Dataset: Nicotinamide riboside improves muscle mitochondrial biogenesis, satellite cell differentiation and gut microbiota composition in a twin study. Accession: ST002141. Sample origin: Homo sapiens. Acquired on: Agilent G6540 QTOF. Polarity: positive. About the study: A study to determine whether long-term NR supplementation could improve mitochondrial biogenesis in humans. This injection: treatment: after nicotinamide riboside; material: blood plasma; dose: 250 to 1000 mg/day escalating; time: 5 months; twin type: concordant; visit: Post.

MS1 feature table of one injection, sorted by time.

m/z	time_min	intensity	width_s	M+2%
847.683	1.17	5.5e2	5	-
498.402	1.17	4.9e2	13	-
302.195	1.18	2.2e3	5	-
527.435	1.18	1.4e3	44	-
328.212	1.18	1.3e3	3	-
297.254	1.18	9.4e2	4	-
116.107	1.18	6.0e2	9	-
100.112	1.18	5.9e2	5	-
131.162	1.18	5.6e2	6	-
372.274	1.18	4.9e2	16	-
609.467	1.18	3.9e2	2	-
172.097	1.18	3.8e2	12	-
302.198	1.19	1.7e3	4	-
619.481	1.19	1.2e3	4	-
337.142	1.19	8.5e2	12	-
312.158	1.19	6.7e2	17	-
454.372	1.19	5.3e2	13	-
924.014	1.19	5.1e2	9	-
169.133	1.19	4.9e2	7	-
167.117	1.19	4.9e2	7	-
197.130	1.19	4.0e2	6	-
251.183	1.19	4.0e2	5	-
122.081	1.20	7.9e2	4	-
590.321	1.20	6.9e2	3	-
122.054	1.20	6.5e2	13	-
608.460	1.20	6.1e2	4	-
606.292	1.20	5.0e2	3	-
582.294	1.20	4.9e2	2	-
385.347	1.20	4.8e2	10	-
153.138	1.20	4.5e2	6	-
590.381	1.20	4.2e2	4	-
422.353	1.20	4.1e2	4	-
745.583	1.20	4.0e2	12	-
240.197	1.20	3.8e2	3	-
494.359	1.21	2.4e3	4	-
380.337	1.21	2.4e3	18	-
402.285	1.21	1.1e3	2	-
128.107	1.21	9.7e2	4	-
299.138	1.21	7.5e2	10	-
620.494	1.21	7.2e2	6	-
